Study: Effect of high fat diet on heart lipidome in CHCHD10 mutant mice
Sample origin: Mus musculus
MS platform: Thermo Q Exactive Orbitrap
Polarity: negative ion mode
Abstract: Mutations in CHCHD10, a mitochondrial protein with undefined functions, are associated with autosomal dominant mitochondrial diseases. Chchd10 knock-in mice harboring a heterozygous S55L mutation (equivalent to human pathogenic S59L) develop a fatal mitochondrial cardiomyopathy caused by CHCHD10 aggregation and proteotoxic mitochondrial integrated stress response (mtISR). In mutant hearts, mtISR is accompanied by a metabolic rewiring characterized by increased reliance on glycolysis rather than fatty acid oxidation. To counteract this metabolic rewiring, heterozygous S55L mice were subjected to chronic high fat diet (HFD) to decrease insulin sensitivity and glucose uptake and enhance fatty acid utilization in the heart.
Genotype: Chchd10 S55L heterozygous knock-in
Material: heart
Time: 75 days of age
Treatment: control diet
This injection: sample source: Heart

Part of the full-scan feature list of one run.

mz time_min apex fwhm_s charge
755.2975 7.47 8.8e4 13 -
762.2957 7.47 7.2e4 16 -
1227.7003 7.49 4.2e5 10 1
1176.7003 7.49 3.5e5 9 1
713.2843 7.49 2.3e5 12 -
1143.6948 7.49 2.1e5 7 1
1366.9777 7.49 1.8e5 37 -
1244.6875 7.49 1.7e5 9 1
1149.6849 7.49 1.6e5 10 1
1221.6822 7.49 1.6e5 8 1
568.7126 7.49 1.2e5 10 -
709.4406 7.49 1.1e5 13 1
1190.6425 7.49 8.5e4 9 1
1108.7158 7.51 5.8e5 9 1
652.3235 7.51 5.2e5 12 -
698.3200 7.51 5.0e5 12 1
1081.6972 7.51 2.8e5 9 1
716.2923 7.51 2.8e5 12 1
720.3109 7.51 2.4e5 13 -
714.2922 7.51 1.9e5 10 -
788.2983 7.51 1.3e5 15 -
568.7213 7.51 1.1e5 10 -
612.3882 7.51 1.1e5 10 -
1211.6828 7.51 9.7e4 9 -
1312.6733 7.51 9.4e4 10 -
236.1051 7.51 9.1e4 13 -
1166.6733 7.51 9.1e4 9 1
1239.6589 7.51 7.6e4 6 -
870.4034 7.51 7.6e4 9 -
231.9315 7.53 1.9e5 16 -
628.3162 7.53 1.5e5 10 -
1003.6728 7.53 1.3e5 7 1
1243.6725 7.53 1.3e5 10 -
271.2278 7.53 1.2e5 10 -
715.3106 7.53 8.3e4 9 -
834.5321 7.53 7.6e4 9 -
656.3776 7.53 7.3e4 12 -
766.3079 7.55 2.6e5 13 -
587.3574 7.55 1.9e5 13 -
654.3448 7.55 1.7e5 14 -
682.3418 7.55 1.6e5 12 -
1295.6889 7.55 1.2e5 12 1
782.2797 7.55 8.4e4 12 -
1178.7059 7.55 8.2e4 9 -
1117.7416 7.55 6.6e4 7 -
710.2871 7.55 5.6e4 12 1
695.3118 7.55 5.4e4 16 -
309.1710 7.55 5.1e4 19 -
669.4091 7.55 5.0e4 13 -
668.2874 7.55 4.9e4 10 -
684.3317 7.55 4.8e4 8 -
772.3240 7.57 2.7e5 16 1
662.3647 7.57 9.9e4 9 -
840.3125 7.57 9.7e4 16 1
756.3085 7.57 9.1e4 15 -
611.3683 7.57 8.8e4 9 -
709.2892 7.57 7.3e4 9 -
1193.6946 7.57 7.3e4 7 -
689.3234 7.57 7.2e4 10 -
705.3106 7.57 5.8e4 16 -
367.2640 7.57 5.6e4 13 -
1219.6728 7.57 4.7e4 9 -
848.5492 7.57 4.4e4 6 -
750.3295 7.57 4.3e4 14 -
616.2877 7.57 4.3e4 6 -
647.3495 7.57 4.1e4 11 -
721.3283 7.59 2.5e5 15 -
670.3299 7.59 7.8e4 7 -
850.2686 7.59 5.6e4 6 -
783.2982 7.59 5.1e4 7 -
835.3008 7.59 4.6e4 7 -
231.0872 7.59 4.6e4 27 -
565.2879 7.59 4.4e4 5 -
789.3142 7.61 1.3e5 9 1
737.3035 7.61 5.0e4 8 -
506.3248 7.61 4.8e4 8 -
849.2614 7.61 4.7e4 7 -
738.3145 7.61 4.4e4 7 -
857.3005 7.61 4.4e4 8 -
557.1087 7.63 5.2e5 9 1
513.0640 7.63 1.1e5 11 1
805.2896 7.63 4.1e4 9 1
620.1045 7.65 4.1e5 8 1
603.1142 7.65 1.3e5 11 1
593.0852 7.65 1.1e5 7 1
671.1012 7.65 6.2e4 7 -
564.3316 7.65 5.7e4 14 1
450.2996 7.67 7.4e4 10 1
575.3295 7.73 9.4e4 11 -
602.3486 7.75 2.6e5 10 1
692.4516 7.77 5.9e4 12 -
248.9216 7.77 4.4e4 12 -
684.2725 7.79 3.0e5 12 1
984.1512 7.79 1.0e5 7 -
668.2563 7.79 9.9e4 13 -
1041.5678 7.79 8.6e4 8 1
674.2433 7.79 7.5e4 13 -
594.2893 7.79 6.6e4 11 1
570.2794 7.79 6.3e4 9 -
480.0275 7.79 5.5e4 6 -
672.3358 7.79 5.4e4 9 -
554.2426 7.79 5.1e4 12 -
792.4862 7.79 4.6e4 11 -
662.2767 7.79 4.4e4 6 -
736.2431 7.79 4.4e4 13 -
610.2675 7.81 4.2e5 9 1
578.2873 7.81 4.2e5 9 1
564.2702 7.81 4.0e5 11 -
538.2682 7.81 3.9e5 12 1
1051.5962 7.81 3.2e5 8 1
600.2687 7.81 2.9e5 12 1
1003.6742 7.81 2.8e5 9 1
633.2766 7.81 2.5e5 13 1
678.2555 7.81 2.4e5 12 1
1068.5858 7.81 2.3e5 8 1
632.2585 7.81 2.3e5 11 -
1464.9244 7.81 2.2e5 6 -
621.2375 7.81 1.7e5 8 1
580.2347 7.81 1.4e5 9 1
625.2315 7.81 1.4e5 11 1
1486.9077 7.81 1.2e5 7 1
1119.5857 7.81 1.2e5 8 1
1071.6615 7.81 1.1e5 9 1
700.2459 7.81 1.0e5 13 -
1442.9442 7.81 1.0e5 6 1
650.2239 7.81 1.0e5 8 -
1081.5859 7.81 1.0e5 9 1
1113.5670 7.81 9.7e4 7 1
628.2397 7.81 9.6e4 12 1
627.2588 7.81 9.5e4 9 1
1045.5792 7.81 9.4e4 7 -
544.2799 7.81 8.9e4 8 -
649.2492 7.81 8.7e4 9 -
650.2660 7.81 8.4e4 13 -
543.3052 7.81 8.0e4 9 -
1046.6021 7.81 7.8e4 8 1
1014.5386 7.81 6.9e4 8 1
695.2456 7.81 6.9e4 9 -
480.0375 7.81 6.4e4 8 -
1059.6034 7.81 6.2e4 5 -
647.2249 7.81 5.7e4 6 -
763.2329 7.81 5.6e4 9 -
438.3184 7.81 5.4e4 9 -
762.2143 7.81 5.2e4 12 -
489.3130 7.81 5.1e4 8 -
667.3949 7.81 4.8e4 6 -
648.2238 7.81 4.7e4 12 -
650.9501 7.81 4.7e4 14 -
690.2226 7.81 4.5e4 7 -
634.8822 7.81 4.4e4 14 -
716.2129 7.81 4.3e4 8 -
735.2319 7.81 4.3e4 8 -
284.2671 7.81 4.1e4 6 -
606.2560 7.83 1.6e5 13 1
581.2611 7.83 1.4e5 12 1
999.5826 7.83 1.4e5 8 1
746.2432 7.83 1.2e5 12 1
283.2637 7.83 1.1e5 11 -
605.1747 7.83 1.0e5 7 1
1103.5673 7.83 8.0e4 9 -
623.2460 7.83 7.8e4 9 -
1135.5567 7.83 7.0e4 5 1
1082.5303 7.83 6.3e4 8 -
685.2458 7.83 6.1e4 13 -
761.2078 7.83 5.7e4 9 -
689.2251 7.83 5.7e4 9 -
768.2331 7.83 5.7e4 12 -
578.3468 7.83 5.5e4 11 -
480.5892 7.83 5.1e4 8 -
1088.6511 7.83 4.2e4 12 -
480.3381 7.85 1.6e5 9 1
701.2636 7.85 1.1e5 13 1
693.2198 7.85 9.7e4 9 1
752.2595 7.85 9.5e4 13 1
1067.5699 7.85 6.7e4 9 -
1084.5581 7.85 6.5e4 8 -
828.3573 7.85 5.7e4 9 -
814.2302 7.85 4.6e4 14 -
850.3389 7.85 4.5e4 6 -
1130.5538 7.85 4.4e4 5 -
616.2430 7.85 4.1e4 11 -
506.3252 7.88 4.7e5 8 1
769.2495 7.88 4.4e4 15 -
473.3069 7.90 6.1e4 7 1
574.3133 7.90 4.6e4 8 -
514.1669 7.92 4.2e4 7 1
327.2333 7.94 3.9e5 9 1
582.3788 8.01 1.5e5 11 1
627.3524 8.01 4.8e4 9 -
623.3515 8.07 2.7e5 12 1
552.3683 8.07 4.1e4 9 1
649.3674 8.09 1.6e5 11 -
650.3676 8.28 1.2e5 11 1
722.4635 8.28 7.9e4 12 1
599.3686 8.28 6.2e4 10 1
718.3545 8.28 4.8e4 10 1
554.3839 8.32 7.6e4 10 1
494.3263 8.38 8.2e4 10 1
602.3496 8.38 5.0e4 11 1
303.2335 8.40 4.3e5 10 1
946.3517 8.40 2.6e5 9 1
929.3618 8.40 9.0e4 10 1
451.1646 8.40 7.2e4 9 1
490.1673 8.40 4.9e4 9 1
919.3328 8.40 4.5e4 11 1
549.2936 8.50 9.7e4 10 1
600.2910 8.50 7.5e4 10 1
532.3031 8.52 2.1e5 10 1
776.1281 8.64 5.9e4 9 1
494.3263 8.67 3.4e5 10 1
562.3138 8.67 5.7e4 11 1
466.3315 8.73 8.7e4 9 1
466.1675 8.77 6.2e4 9 1
242.1767 8.77 6.2e4 14 1
825.1099 8.79 1.4e5 7 -
379.1580 8.79 9.0e4 12 1
481.3336 8.79 7.1e4 12 1
534.1551 8.79 5.5e4 10 1
398.1328 8.79 5.2e4 10 1
279.2335 8.81 1.9e5 11 1
499.3652 8.81 1.6e5 10 1
1012.1851 8.83 4.5e4 9 1
578.3494 8.85 2.0e5 10 1
551.3303 8.85 7.8e4 10 1
299.2597 8.85 7.4e4 11 1
561.3592 8.85 4.8e4 9 1
596.3949 8.89 7.2e4 11 1
842.1000 8.95 1.7e5 10 1
525.3807 8.95 1.2e5 13 1
826.1115 8.95 6.4e4 10 1
604.3654 8.97 3.5e5 11 1
577.3462 8.97 1.3e5 10 -
587.3751 8.97 8.6e4 9 1
541.3694 8.97 6.2e4 9 1
579.3419 8.97 4.7e4 6 1
329.2494 9.14 9.2e4 10 1
664.3826 9.16 1.2e5 11 1
613.3850 9.18 6.8e4 12 1
732.3705 9.20 4.6e4 10 1
923.5081 9.24 4.6e5 10 1
945.4898 9.24 1.1e5 10 1
630.3806 9.29 4.6e4 9 1
523.2636 9.31 6.6e4 10 1
618.2719 9.31 4.9e4 10 1
508.3415 9.31 4.3e4 11 1
550.2832 9.33 4.5e5 10 1
533.2927 9.33 4.4e5 9 1
601.2806 9.33 1.4e5 10 1
669.2682 9.33 5.6e4 10 1
549.2669 9.33 4.7e4 9 -
595.2637 9.33 4.7e4 9 1
508.3417 9.60 2.8e5 10 1
821.4989 9.60 4.5e4 10 1
804.5089 9.62 7.2e4 10 1
576.3297 9.62 4.8e4 10 1
949.5237 9.70 8.0e4 10 1
923.5085 9.83 3.6e5 11 1
945.4904 9.83 8.7e4 11 1
467.3211 9.83 6.4e4 10 1
651.3833 9.83 5.1e4 13 1
510.1549 10.17 4.7e4 11 -
355.1591 10.21 9.6e4 9 1
374.1329 10.21 5.3e4 11 1
1023.2264 10.21 4.2e4 9 1
255.2335 10.23 6.7e4 14 1
381.1747 10.37 9.2e4 10 1
536.1706 10.37 5.3e4 11 1
242.9438 10.37 4.4e4 377 -
400.1485 10.39 5.7e4 11 1
468.1831 10.39 5.5e4 11 1
459.1298 10.39 5.1e4 10 1
818.5582 10.39 4.7e4 14 1
366.2271 10.39 4.2e4 11 1
281.2491 10.41 1.9e5 12 1
236.1059 10.41 5.5e4 25 -
473.2837 10.41 5.3e4 21 1
423.3279 10.41 5.3e4 27 1
650.9511 10.41 4.9e4 25 1
442.0911 10.41 4.6e4 9 -
221.1551 10.41 4.2e4 25 -
444.0879 10.41 4.1e4 9 -
294.1796 10.41 4.1e4 26 -
492.3470 10.50 8.5e4 11 1
947.5060 10.50 5.9e4 15 1
925.5239 10.52 2.4e5 15 1
741.4735 10.54 4.9e4 14 1
791.4891 10.64 4.3e4 12 1
865.5050 10.66 1.1e5 11 1
527.3964 10.72 4.9e4 10 1
606.3811 10.89 1.4e5 11 1
579.3619 10.89 5.1e4 10 1
632.3967 10.91 7.0e4 10 1
767.4889 10.95 3.6e5 10 1
835.4771 10.95 4.7e4 10 1
841.5049 11.12 2.0e5 10 1
911.4632 11.14 4.7e4 13 2
605.4075 11.26 1.4e5 10 1
624.4263 11.26 5.2e4 11 1
885.4923 11.43 7.1e4 14 1
817.5047 11.45 5.2e5 14 1
1030.4676 11.47 5.0e4 14 1
945.4900 11.49 2.7e5 12 1
764.5522 11.49 2.4e5 11 1
1013.4780 11.49 7.3e4 11 1
855.5052 11.59 4.4e4 11 -
743.4889 11.82 4.3e5 12 1
811.4767 11.82 6.0e4 12 1
927.5392 11.93 5.6e4 20 1
793.5045 11.95 4.5e5 10 1
867.5204 11.95 1.8e5 11 1
861.4923 11.95 6.5e4 10 1
854.4999 11.97 4.2e5 12 1
876.4818 11.99 6.6e4 12 1
604.4630 12.01 3.3e5 11 1
949.5235 12.01 1.5e5 14 1
881.5203 12.01 7.3e4 19 1
843.5207 12.01 5.1e4 11 1
819.5207 12.09 6.9e4 11 1
880.5157 12.16 5.8e4 16 -
905.5214 12.22 8.6e4 12 -
906.5250 12.28 5.3e4 11 -
899.4620 12.28 4.7e4 12 -
837.4916 12.30 4.0e5 12 1
854.4801 12.30 1.9e5 10 -
922.4691 12.30 6.6e4 10 1
827.4634 12.30 6.2e4 11 1
905.4794 12.32 1.3e5 12 1
973.4668 12.32 5.3e4 11 1
846.5886 12.44 5.9e4 12 1
843.5201 12.46 2.5e5 11 1
1532.8361 12.46 5.1e4 13 1
248.9609 12.46 4.2e4 373 -
634.8826 12.48 8.4e4 14 1
340.2037 12.48 4.9e4 62 1
602.8928 12.48 4.7e4 13 1
316.9483 12.48 4.4e4 251 -
473.2834 12.48 4.2e4 14 1
574.4521 12.50 1.1e5 10 1
599.4937 12.50 9.1e4 10 1
265.1484 12.50 5.8e4 17 1
650.9508 12.50 5.7e4 28 1
626.5127 12.52 4.2e5 10 1
609.5225 12.52 1.6e5 11 1
920.4698 12.52 4.9e4 15 -
852.4817 12.56 1.1e5 13 1
872.5470 12.64 1.4e5 28 -
869.5361 12.64 1.1e5 11 1
881.5208 12.74 5.4e5 12 1
949.5098 12.74 6.8e4 12 1
283.2647 12.76 6.2e4 17 1
618.4786 12.78 1.7e5 12 1
821.5269 12.82 9.5e4 10 1
873.5505 12.82 7.2e4 28 -
574.4522 12.85 1.5e5 12 1
793.5045 12.85 4.4e4 14 1
1370.7824 12.87 2.9e5 12 1
855.5056 12.87 1.4e5 12 1
795.5202 12.89 2.1e5 12 1
846.5887 12.89 4.4e4 12 1
806.5002 12.97 1.5e5 16 1
772.5151 12.97 5.1e4 15 1
819.5203 13.07 5.7e5 14 1
922.5629 13.07 4.4e5 12 1
990.5505 13.07 8.3e4 11 1
939.5529 13.07 4.9e4 12 1
887.5080 13.09 7.8e4 14 -
857.5205 13.11 4.0e5 23 1
717.4728 13.11 8.6e4 12 1
947.5055 13.13 1.0e5 18 1
925.5237 13.15 4.1e5 16 1
845.5360 13.17 8.8e4 12 1
1235.6900 13.19 6.5e4 12 -
1167.7031 13.21 3.4e5 12 1
798.5311 13.23 1.7e5 21 1
574.4522 13.23 5.1e4 11 1
1236.6910 13.25 5.2e4 15 1
1151.7084 13.30 4.4e5 12 1
916.5341 13.30 1.0e5 14 1
907.5381 13.30 7.5e4 12 1
865.5373 13.30 6.0e4 15 1
719.4886 13.30 5.8e4 12 1
984.5216 13.30 4.7e4 12 1
743.4887 13.32 2.0e5 18 1
1219.6952 13.32 7.5e4 12 1
761.5471 13.32 5.7e4 12 1
793.5044 13.32 4.2e4 15 1
645.5114 13.36 5.8e4 14 1
869.5362 13.38 8.6e4 12 1
852.4818 13.38 5.3e4 15 1
784.4941 13.40 2.9e5 14 1
856.5155 13.46 9.2e4 16 -
1193.7185 13.48 9.0e4 13 1
813.4914 13.50 9.7e4 13 1
821.5357 13.54 2.0e5 13 -
890.5199 13.54 9.9e4 17 1
839.5207 13.54 6.6e4 12 -
958.5101 13.58 4.3e4 18 1
795.5196 13.60 5.7e5 13 1
1177.7232 13.60 1.3e5 12 1
734.4775 13.60 5.0e4 12 1
